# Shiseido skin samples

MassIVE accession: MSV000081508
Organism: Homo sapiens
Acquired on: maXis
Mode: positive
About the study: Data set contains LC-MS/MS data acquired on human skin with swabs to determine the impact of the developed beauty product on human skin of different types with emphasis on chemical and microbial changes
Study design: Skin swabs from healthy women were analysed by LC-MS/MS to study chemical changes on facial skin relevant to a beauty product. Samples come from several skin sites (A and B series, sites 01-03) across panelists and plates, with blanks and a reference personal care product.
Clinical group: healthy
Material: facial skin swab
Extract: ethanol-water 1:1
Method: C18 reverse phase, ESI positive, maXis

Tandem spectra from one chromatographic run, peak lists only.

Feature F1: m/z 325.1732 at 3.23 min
323.2487 [25], 323.1765 [100], 323.0972 [36], 308.9059 [66], 308.8802 [80], 303.1799 [46], 300.0998 [46], 296.1213 [76], 295.1098 [66], 291.9437 [93], 277.9391 [73], 277.0966 [52], 273.1400 [52], 265.2096 [65], 251.0916 [19], 230.1905 [15], 224.9425 [20], 182.8799 [83], 181.0494 [44], 177.0546 [88], 100.9890 [42]

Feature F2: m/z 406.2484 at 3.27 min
399.8932 [5], 390.8950 [5], 390.0174 [4], 388.9757 [5], 388.8937 [13], 386.8847 [7], 382.4656 [5], 350.8684 [5], 328.9939 [5], 327.1971 [5], 316.0958 [4], 314.8521 [5], 311.2090 [5], 310.9131 [5], 307.1811 [5], 293.9958 [5], 283.1763 [16], 270.0216 [8], 265.1610 [6], 263.1456 [6], 243.1531 [11], 239.1485 [10], 221.1385 [18], 209.1332 [6], 199.1228 [6], 178.1138 [6], 177.1121 [79], 155.0967 [10], 146.0897 [6], 134.0855 [10], 133.1133 [10], 133.0875 [100], 124.0824 [9], 117.0947 [7], 89.0923 [6], 89.0603 [53]

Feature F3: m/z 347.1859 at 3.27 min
347.1849 [100], 345.1834 [8], 344.1696 [2], 327.0278 [2], 326.9420 [2], 325.9103 [2], 323.1626 [2], 320.9181 [1], 316.8472 [1], 313.2314 [1], 310.9789 [2], 302.0729 [2], 301.9198 [2], 298.1280 [2], 295.1352 [1], 292.1609 [1], 291.9900 [1], 281.8934 [2], 277.0914 [1], 274.0704 [1], 267.0108 [2], 264.1132 [2], 247.0807 [2], 225.0418 [2], 197.0424 [1], 186.9086 [2], 171.0299 [2], 163.0769 [2], 160.0648 [1], 144.0822 [2], 121.0970 [2]

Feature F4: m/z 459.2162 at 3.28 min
457.1644 [4], 437.2008 [3], 436.7128 [56], 436.2106 [100], 435.9513 [4], 426.7496 [4], 425.7160 [7], 425.2241 [16], 421.8327 [5], 421.1576 [3], 414.1975 [10], 409.1800 [5], 397.0320 [3], 392.1897 [7], 383.1761 [4], 370.6877 [4], 361.6594 [5], 348.1680 [5], 339.6664 [3], 328.1014 [3], 325.0919 [4], 321.1286 [3], 303.1173 [5], 281.0827 [4], 277.0920 [20], 271.1512 [4], 252.0842 [5], 251.0827 [14], 233.0653 [15], 207.0517 [6], 203.0460 [3], 189.0431 [9], 181.0517 [6], 175.0522 [6], 163.0307 [6], 155.1088 [3]

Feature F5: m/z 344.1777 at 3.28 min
344.1770 [100], 337.2015 [3], 336.6999 [4], 325.0951 [6], 322.6622 [7], 322.1608 [7], 321.1174 [6], 313.0877 [4], 310.0803 [4], 300.8916 [3], 298.1680 [3], 294.0532 [4], 293.0543 [3], 292.8575 [5], 283.1526 [3], 277.0943 [7], 263.1054 [3], 256.1125 [4], 248.1064 [3], 247.0135 [5], 235.1148 [4], 233.0719 [7], 232.1341 [5], 227.1063 [6], 195.1151 [7], 190.0865 [4], 181.0541 [7], 177.1066 [3], 169.0865 [4], 161.0652 [3], 137.0623 [6], 103.0761 [9]

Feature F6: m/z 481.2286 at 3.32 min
465.8786 [5], 464.8756 [14], 463.2504 [5], 459.2326 [10], 458.7302 [44], 458.2235 [100], 450.2460 [13], 448.2484 [4], 447.7328 [10], 447.2351 [9], 446.8614 [7], 436.2106 [11], 428.8516 [5], 422.0020 [4], 414.1989 [10], 410.8466 [10], 409.7891 [4], 405.1919 [3], 392.6837 [5], 392.1834 [6], 370.1794 [4], 348.6944 [4], 344.6827 [4], 326.1416 [6], 321.1208 [6], 314.8535 [5], 304.1213 [4], 303.1418 [4], 284.1400 [4], 277.0961 [19], 263.1014 [4], 252.0922 [4], 251.0780 [14], 233.0712 [14], 207.0543 [10], 189.0421 [7]

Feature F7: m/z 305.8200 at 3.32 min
305.8209 [100], 298.9090 [6], 297.1056 [7], 293.1352 [5], 272.1259 [5], 271.1295 [5], 267.9196 [5], 262.9037 [5], 261.9072 [7], 259.0791 [3], 258.9116 [4], 254.8734 [4], 251.0732 [8], 249.1094 [4], 239.0799 [3], 234.8800 [7], 233.0740 [7], 232.0231 [5], 231.8865 [4], 219.0857 [6], 218.1008 [6], 212.9178 [3], 209.0445 [5], 207.0583 [9], 196.9640 [6], 190.1114 [4], 189.0414 [12], 183.0780 [6], 177.1126 [11], 174.0704 [17], 163.0215 [5], 161.0654 [7], 126.0414 [4], 89.0603 [6]

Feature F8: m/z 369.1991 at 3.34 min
367.3701 [41], 367.3081 [85], 367.2882 [100], 366.8061 [59], 363.2710 [49], 359.3560 [35], 351.0911 [52], 349.2897 [33], 344.7859 [32], 342.9580 [49], 336.1652 [38], 334.9557 [34], 330.9829 [50], 321.2112 [47], 314.2571 [57], 309.2467 [32], 296.9273 [37], 295.1155 [46], 289.1942 [43], 270.9476 [67], 251.2210 [45], 234.2348 [38], 227.1191 [47], 212.0118 [51], 205.0864 [36], 203.0091 [82], 194.0639 [53], 193.9956 [40], 190.1396 [42], 189.0966 [57], 186.9700 [34], 167.1123 [41], 166.1359 [42], 159.0394 [37], 144.1113 [46], 103.1046 [46]

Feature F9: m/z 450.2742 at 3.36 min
416.2248 [3], 415.3652 [3], 414.9859 [2], 384.2667 [3], 378.9437 [3], 371.3214 [3], 360.9287 [4], 353.3084 [4], 302.9597 [2], 296.9285 [3], 284.2515 [3], 283.2541 [8], 265.2271 [4], 243.2145 [4], 239.2162 [7], 222.2006 [2], 221.1969 [19], 199.1775 [17], 195.1740 [3], 178.1646 [7], 177.1581 [63], 175.1431 [8], 161.1542 [3], 155.1381 [13], 151.0835 [3], 146.1299 [3], 134.1242 [12], 133.1220 [100], 131.1056 [8], 111.1043 [2], 107.0977 [6], 102.0955 [10], 90.0865 [3], 89.0840 [60], 87.0682 [4], 80.0791 [2]

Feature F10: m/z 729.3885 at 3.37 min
727.6465 [13], 727.5255 [8], 726.2530 [10], 672.5673 [13], 671.9111 [12], 671.5576 [100], 646.4283 [17], 640.3675 [13], 636.8976 [8], 632.0461 [10], 625.5558 [10], 610.8965 [8], 597.4255 [11], 576.9175 [15], 549.9236 [11], 549.5750 [15], 545.3640 [9], 538.8233 [16], 508.4115 [11], 506.9508 [9], 502.4123 [11], 472.1555 [13], 471.4229 [15], 454.8806 [10], 426.9554 [11], 422.9740 [9], 419.9731 [10], 415.0928 [11], 408.3070 [10], 379.1444 [11], 370.9715 [16], 339.1978 [10], 331.9741 [10], 308.1826 [8], 271.1668 [12], 163.1095 [14]

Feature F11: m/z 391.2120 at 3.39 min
391.2125 [100], 389.2090 [9], 388.8475 [2], 388.7046 [15], 380.7170 [2], 375.0914 [2], 373.1324 [2], 371.8795 [2], 370.8846 [3], 368.2075 [2], 363.7194 [2], 358.1664 [2], 354.8709 [2], 351.8925 [2], 321.8828 [2], 321.1280 [2], 287.1698 [2], 280.9055 [2], 276.9045 [2], 232.1290 [3], 227.1176 [2], 181.0390 [2], 175.0601 [2], 173.1010 [3], 151.0828 [3], 133.0910 [2], 103.0746 [2], 89.0616 [4]

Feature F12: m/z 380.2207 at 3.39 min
367.8632 [44], 365.1641 [100], 363.8252 [73], 363.1423 [77], 361.0381 [45], 343.1678 [40], 332.8977 [36], 327.2139 [42], 306.8301 [45], 306.1501 [36], 302.1254 [42], 297.8451 [33], 291.1291 [37], 283.1747 [99], 277.0921 [82], 246.0795 [38], 233.0697 [55], 221.1390 [52], 207.0519 [62], 199.7702 [48], 191.1256 [61], 189.0390 [62], 187.1021 [37], 177.1218 [54], 151.0858 [36], 148.1034 [41], 147.1027 [95], 135.0634 [45], 133.0892 [71], 117.0937 [37], 107.0743 [38], 104.0834 [72], 103.0853 [45], 103.0621 [34], 89.0636 [46]

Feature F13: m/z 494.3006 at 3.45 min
492.2615 [3], 491.7506 [3], 491.2473 [8], 454.4546 [3], 448.3960 [4], 403.8585 [4], 385.1459 [3], 349.2056 [3], 327.2279 [4], 327.2022 [4], 320.8708 [3], 283.1749 [14], 266.8817 [4], 265.1586 [6], 256.1583 [3], 243.1523 [6], 239.1474 [6], 238.1422 [5], 222.1389 [6], 221.1408 [25], 219.1180 [4], 199.1241 [13], 178.1153 [4], 177.1120 [72], 175.0938 [6], 164.0999 [3], 155.0986 [9], 134.0892 [11], 133.0860 [100], 124.0820 [3], 115.0759 [7], 113.0605 [3], 107.0663 [3], 102.0676 [3], 89.0604 [51], 87.0461 [7]

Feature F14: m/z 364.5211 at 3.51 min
344.8730 [4], 329.4035 [5], 327.2027 [10], 319.8754 [5], 315.1577 [6], 309.1955 [9], 306.9016 [6], 283.1806 [13], 282.8567 [5], 281.0837 [4], 277.0949 [7], 262.1225 [8], 255.0735 [5], 240.1166 [4], 239.1467 [8], 233.0700 [6], 223.9994 [4], 221.1563 [5], 211.0624 [6], 199.1224 [5], 178.1155 [5], 177.1120 [54], 168.1110 [8], 155.0984 [5], 134.1058 [5], 134.0880 [5], 133.0853 [100], 131.0705 [13], 107.0705 [6], 102.0661 [11], 90.0658 [5], 89.0600 [40], 80.0778 [5]

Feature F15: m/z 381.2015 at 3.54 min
381.2017 [12], 379.1946 [68], 371.2245 [5], 328.1960 [4], 327.2036 [14], 284.1779 [4], 283.1758 [22], 265.1673 [9], 262.1310 [4], 251.0796 [10], 239.1464 [6], 233.0710 [11], 222.1432 [3], 221.1402 [13], 207.0515 [6], 195.1266 [6], 189.0431 [6], 188.1025 [15], 177.1133 [57], 175.0921 [4], 166.0902 [15], 164.1065 [7], 155.0987 [20], 151.0957 [5], 146.0960 [12], 134.0937 [8], 133.0863 [100], 131.0715 [5], 124.0816 [5], 107.0747 [5], 102.0679 [9], 89.0599 [62], 87.0432 [4]

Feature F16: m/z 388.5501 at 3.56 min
386.8803 [10], 370.8886 [10], 368.8857 [12], 354.8904 [16], 350.8752 [12], 327.1981 [11], 296.8424 [10], 283.1754 [19], 277.0977 [12], 274.8938 [12], 262.1249 [12], 254.1450 [17], 251.0851 [12], 239.1518 [19], 233.0721 [13], 221.1396 [52], 196.0830 [15], 188.1054 [10], 177.1116 [43], 175.0876 [19], 166.0894 [13], 144.0754 [18], 133.0878 [100], 89.0599 [77]

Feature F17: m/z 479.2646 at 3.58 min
479.2624 [100], 477.3112 [3], 477.2622 [6], 476.7791 [8], 476.2513 [7], 465.8278 [4], 450.8617 [3], 448.8456 [3], 447.2296 [3], 434.1331 [3], 434.0734 [3], 424.2404 [3], 422.8257 [3], 415.8182 [3], 398.8873 [3], 386.8731 [3], 327.8925 [3], 283.1772 [4], 277.0932 [2], 253.1726 [5], 232.1538 [3], 232.1284 [3], 231.0597 [3], 222.1345 [3], 203.0621 [3], 191.1250 [3], 177.1152 [9], 165.1077 [3], 162.1062 [3], 151.0854 [5], 147.1021 [4], 139.0743 [3], 134.0910 [2], 133.0864 [6], 111.0437 [3], 103.0758 [7]

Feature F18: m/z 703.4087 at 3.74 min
703.4007 [20], 701.4211 [34], 700.4177 [100], 699.4182 [22], 694.9197 [7], 693.8608 [8], 688.3752 [8], 527.7568 [12], 509.5811 [8], 413.1378 [7], 387.2170 [8], 385.1213 [7], 370.1180 [7], 361.8680 [7], 349.1796 [8], 322.0883 [7], 313.0347 [7], 295.6953 [10], 295.1196 [10], 263.1917 [7], 255.1536 [7], 241.1357 [7], 221.1401 [9], 210.1137 [8], 182.0590 [7], 177.1137 [36], 161.1166 [7], 144.0770 [9], 134.0887 [7], 133.0860 [93], 131.0697 [12], 89.0607 [35]

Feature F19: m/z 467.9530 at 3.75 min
465.8788 [6], 451.8470 [6], 448.8747 [5], 446.8625 [5], 429.8622 [5], 396.8556 [6], 393.8266 [4], 393.2056 [8], 393.0859 [5], 350.8708 [5], 327.2041 [10], 318.6978 [5], 283.1747 [35], 265.1684 [5], 243.1488 [8], 239.1488 [4], 235.7916 [4], 221.1435 [10], 199.1255 [4], 189.0419 [4], 188.1088 [5], 177.1545 [5], 177.1116 [57], 175.0973 [18], 166.0869 [6], 164.1053 [7], 155.0979 [13], 141.0548 [4], 134.0938 [6], 133.1201 [5], 133.0866 [100], 131.0715 [6], 126.0654 [5], 102.0668 [5], 90.0648 [7], 89.0608 [32]

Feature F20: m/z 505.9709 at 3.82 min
490.2162 [4], 483.3011 [4], 479.8290 [6], 478.5490 [4], 459.4641 [5], 452.7868 [4], 415.2569 [6], 371.2260 [6], 371.1957 [5], 353.2231 [5], 327.2025 [15], 284.1747 [6], 283.1710 [17], 251.0857 [6], 239.1462 [6], 237.1405 [4], 225.0685 [5], 221.1381 [12], 199.1225 [13], 189.0508 [4], 188.1008 [4], 177.1125 [48], 175.0943 [6], 168.1070 [10], 155.0992 [9], 148.0801 [4], 134.0896 [15], 133.0857 [100], 131.0683 [7], 124.0818 [4], 118.1092 [4], 118.0026 [4], 107.0707 [5], 102.0692 [13], 89.0866 [6], 89.0599 [24]

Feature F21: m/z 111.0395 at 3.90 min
108.5365 [54], 108.5173 [27], 99.5678 [7], 99.5306 [100], 98.5129 [47], 97.0263 [7], 90.5233 [25], 88.0210 [38], 81.5853 [36], 81.5214 [22]

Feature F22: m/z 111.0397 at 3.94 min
109.0359 [5], 104.0526 [4], 100.0322 [21], 99.8543 [3], 99.0132 [16], 98.0291 [6], 97.0284 [42], 96.0596 [5], 96.0096 [4], 91.0268 [9], 90.9113 [3], 89.9388 [3], 88.0238 [100], 79.0187 [34]

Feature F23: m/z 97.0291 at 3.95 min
78.9978 [100]

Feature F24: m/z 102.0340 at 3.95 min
99.0269 [14], 97.0322 [21], 88.0251 [50], 84.9603 [100], 79.0194 [11]

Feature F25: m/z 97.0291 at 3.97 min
97.0284 [100], 78.9955 [79]

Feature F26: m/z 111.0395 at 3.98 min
109.0344 [18], 97.1037 [24], 97.0325 [100], 88.0244 [83], 87.9906 [30], 79.0216 [82]

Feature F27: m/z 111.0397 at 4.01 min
109.0377 [18], 105.0139 [10], 101.0293 [16], 100.0349 [31], 98.0321 [13], 97.0295 [45], 91.8927 [7], 89.0267 [4], 88.0246 [100], 79.0175 [14]

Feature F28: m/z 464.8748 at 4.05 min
464.8767 [73], 463.2663 [32], 463.1593 [18], 447.8679 [24], 446.8593 [58], 441.8135 [29], 438.8323 [34], 428.8598 [56], 425.7290 [22], 410.8265 [30], 406.8987 [19], 392.8805 [17], 392.8295 [68], 392.7944 [20], 377.8148 [18], 376.8233 [17], 368.8809 [100], 356.8970 [24], 356.8143 [21], 351.1744 [20], 345.8157 [26], 342.1358 [19], 333.8840 [25], 332.8709 [52], 328.2097 [22], 314.8532 [19], 293.8653 [22], 291.9670 [25], 286.0775 [25], 281.8918 [23], 253.1636 [26], 252.1361 [17], 222.0855 [19], 211.1322 [18], 151.0561 [30], 145.0189 [17]

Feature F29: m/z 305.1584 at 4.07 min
303.1162 [31], 302.2657 [21], 301.1169 [73], 299.9698 [44], 298.9005 [16], 298.8664 [51], 296.1251 [86], 288.8847 [14], 287.9398 [67], 287.1375 [46], 277.9178 [47], 273.1109 [47], 269.9182 [73], 267.9033 [85], 263.0789 [47], 260.9263 [100], 258.9088 [62], 235.9536 [43], 203.1455 [44], 181.0848 [95], 171.1180 [45]

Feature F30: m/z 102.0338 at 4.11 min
100.0353 [19], 97.0300 [42], 90.0083 [12], 88.1042 [6], 88.0233 [100], 84.9607 [80], 79.0180 [53]

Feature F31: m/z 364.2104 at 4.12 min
364.2123 [100], 361.1564 [8], 348.2594 [11], 344.0656 [9], 341.2589 [8], 336.8835 [9], 336.2185 [12], 335.6880 [10], 335.1837 [23], 330.8884 [9], 320.1508 [7], 317.1781 [17], 308.2026 [3], 297.1605 [10], 287.8584 [13], 268.1390 [16], 247.0874 [11], 239.1141 [13], 222.9374 [12], 201.0996 [16], 199.0740 [8], 196.9161 [11], 167.0675 [17], 154.0975 [12], 123.1125 [12], 103.0789 [10]

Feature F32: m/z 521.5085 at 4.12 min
519.8046 [14], 519.3054 [22], 509.7417 [10], 509.5357 [10], 509.0282 [9], 508.0254 [10], 507.9883 [13], 507.4970 [100], 506.8212 [10], 498.5011 [27], 497.4679 [13], 489.5781 [12], 480.4781 [9], 480.4045 [9], 472.3006 [11], 472.0736 [11], 466.1374 [9], 453.2319 [10], 451.9916 [12], 447.8156 [10], 432.9853 [10], 408.8431 [11], 407.7881 [10], 404.4865 [10], 363.3546 [11], 342.9215 [12], 321.1204 [10], 310.9093 [10], 259.0850 [10], 233.9682 [9], 233.0692 [13], 221.1405 [12], 207.0560 [16], 177.1116 [12], 133.0834 [13], 103.0733 [10]

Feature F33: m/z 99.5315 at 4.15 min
97.0272 [32], 88.0245 [100], 79.0196 [28]

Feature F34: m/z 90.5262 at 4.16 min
88.5239 [70], 88.0228 [100], 79.0175 [66]

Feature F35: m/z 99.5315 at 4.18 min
97.0285 [87], 88.0216 [100]

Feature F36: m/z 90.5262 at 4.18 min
88.5218 [3], 88.0236 [100], 79.5188 [18], 79.0183 [14]

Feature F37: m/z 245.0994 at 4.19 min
245.0975 [100], 233.9341 [15], 223.0443 [14], 203.1096 [21], 194.9096 [16], 185.0972 [19], 161.0641 [22], 157.1023 [14], 134.0284 [18]

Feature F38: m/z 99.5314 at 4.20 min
97.0215 [19], 88.0226 [100], 87.0051 [22], 79.0202 [66]

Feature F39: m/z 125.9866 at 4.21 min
125.9827 [82], 111.1407 [9], 107.9793 [100], 106.9590 [28], 102.9702 [31], 88.9547 [42]

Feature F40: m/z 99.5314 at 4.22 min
97.0305 [73], 88.0241 [100], 80.9920 [32], 79.0442 [6], 79.0186 [35], 78.9970 [17], 78.9430 [11]
